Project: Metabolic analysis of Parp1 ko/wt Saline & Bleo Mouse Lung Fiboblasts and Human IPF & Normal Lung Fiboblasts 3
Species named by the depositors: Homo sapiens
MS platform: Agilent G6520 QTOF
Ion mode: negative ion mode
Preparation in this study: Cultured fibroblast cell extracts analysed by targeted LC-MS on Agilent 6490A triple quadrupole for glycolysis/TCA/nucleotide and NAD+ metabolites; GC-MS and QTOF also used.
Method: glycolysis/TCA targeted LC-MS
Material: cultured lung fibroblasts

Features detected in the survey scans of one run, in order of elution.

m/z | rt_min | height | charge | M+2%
134.896 | 16.63 | 1.4e3 | - | -
142.999 | 16.65 | 9.4e2 | - | -
286.912 | 16.67 | 1.0e3 | - | -
232.923 | 16.68 | 2.1e3 | - | -
611.142 | 16.68 | 7.8e2 | - | -
132.938 | 16.68 | 7.7e2 | - | -
145.014 | 16.72 | 1.1e3 | - | -
261.062 | 16.72 | 9.8e2 | - | -
228.995 | 16.72 | 8.1e2 | - | -
203.069 | 16.72 | 7.4e2 | - | -
256.236 | 16.73 | 1.9e3 | - | -
257.172 | 16.73 | 9.4e2 | - | -
188.056 | 16.75 | 2.2e3 | - | -
132.935 | 16.75 | 1.0e3 | - | -
274.109 | 16.75 | 7.6e2 | - | -
176.985 | 16.77 | 1.4e3 | - | -
92.928 | 16.77 | 1.1e3 | - | -
171.098 | 16.77 | 8.3e2 | - | -
306.235 | 16.77 | 7.8e2 | - | -
142.021 | 16.77 | 7.5e2 | - | -
130.050 | 16.78 | 2.1e3 | - | -
232.010 | 16.78 | 9.1e2 | - | -
132.938 | 16.80 | 9.5e2 | - | -
201.110 | 16.80 | 7.6e2 | - | -
241.216 | 16.82 | 1.6e3 | - | -
215.127 | 16.82 | 9.2e2 | - | -
154.945 | 16.83 | 2.7e3 | - | -
281.249 | 16.83 | 1.0e3 | - | -
145.050 | 16.83 | 1.0e3 | - | -
94.980 | 16.83 | 9.2e2 | - | -
635.128 | 16.83 | 7.2e2 | - | -
176.044 | 16.85 | 8.7e2 | - | -
232.007 | 16.85 | 8.0e2 | - | -
131.034 | 16.87 | 1.2e3 | - | -
401.992 | 16.87 | 7.9e2 | - | -
346.027 | 16.87 | 7.2e2 | - | -
983.997 | 16.88 | 1.1e3 | - | -
173.081 | 16.88 | 9.6e2 | - | -
671.096 | 16.88 | 9.4e2 | - | -
129.090 | 16.88 | 7.9e2 | - | -
130.085 | 16.90 | 8.3e2 | - | -
117.017 | 16.92 | 2.1e3 | - | -
651.098 | 16.92 | 1.2e3 | - | -
192.962 | 16.92 | 1.1e3 | - | -
635.119 | 16.92 | 1.1e3 | - | -
228.928 | 16.92 | 8.4e2 | - | -
115.073 | 16.93 | 1.7e3 | - | -
256.237 | 16.93 | 1.7e3 | 1 | -
322.041 | 16.93 | 1.2e3 | - | -
687.075 | 16.93 | 1.1e3 | - | -
193.051 | 16.93 | 7.9e2 | - | -
154.994 | 16.95 | 1.9e3 | - | -
308.989 | 16.95 | 1.1e3 | - | -
170.969 | 16.95 | 1.1e3 | - | -
275.021 | 16.97 | 2.8e3 | - | -
190.972 | 16.97 | 1.5e3 | - | -
253.215 | 16.97 | 7.8e2 | - | -
299.005 | 16.97 | 7.5e2 | - | -
129.090 | 16.97 | 7.4e2 | - | -
192.957 | 16.98 | 1.3e3 | - | -
281.246 | 16.98 | 1.2e3 | - | -
660.023 | 16.98 | 8.9e2 | - | -
780.027 | 17.00 | 1.5e3 | - | -
209.031 | 17.00 | 8.1e2 | - | -
256.236 | 17.02 | 2.0e3 | - | -
451.039 | 17.02 | 1.1e3 | - | -
682.006 | 17.02 | 1.0e3 | - | -
274.027 | 17.02 | 7.1e2 | - | -
536.076 | 17.03 | 1.2e3 | - | -
258.038 | 17.03 | 9.7e2 | - | -
385.010 | 17.03 | 8.4e2 | - | -
645.451 | 17.03 | 7.3e2 | - | -
286.971 | 17.07 | 3.0e3 | - | -
302.944 | 17.07 | 2.2e3 | - | -
136.985 | 17.07 | 9.6e2 | - | -
236.989 | 17.07 | 9.4e2 | - | -
496.984 | 17.07 | 7.9e2 | - | -
481.012 | 17.07 | 7.7e2 | - | -
160.962 | 17.07 | 7.6e2 | - | -
626.044 | 17.07 | 7.3e2 | - | -
286.967 | 17.08 | 2.5e3 | - | -
459.029 | 17.08 | 2.1e3 | - | -
332.041 | 17.10 | 1.4e3 | - | -
311.013 | 17.10 | 1.3e3 | - | -
305.026 | 17.10 | 1.0e3 | - | -
74.024 | 17.10 | 7.7e2 | - | -
272.085 | 17.10 | 7.2e2 | - | -
686.135 | 17.12 | 1.4e3 | - | -
273.039 | 17.12 | 9.5e2 | - | -
243.026 | 17.13 | 1.8e3 | - | -
284.267 | 17.13 | 1.3e3 | - | -
431.030 | 17.13 | 1.2e3 | - | -
278.034 | 17.13 | 1.2e3 | - | -
495.060 | 17.13 | 1.1e3 | - | -
490.044 | 17.13 | 8.8e2 | - | -
560.076 | 17.13 | 8.7e2 | - | -
364.946 | 17.13 | 8.5e2 | - | -
526.994 | 17.15 | 1.8e3 | - | -
125.000 | 17.15 | 1.2e3 | - | -
338.974 | 17.15 | 1.1e3 | - | -
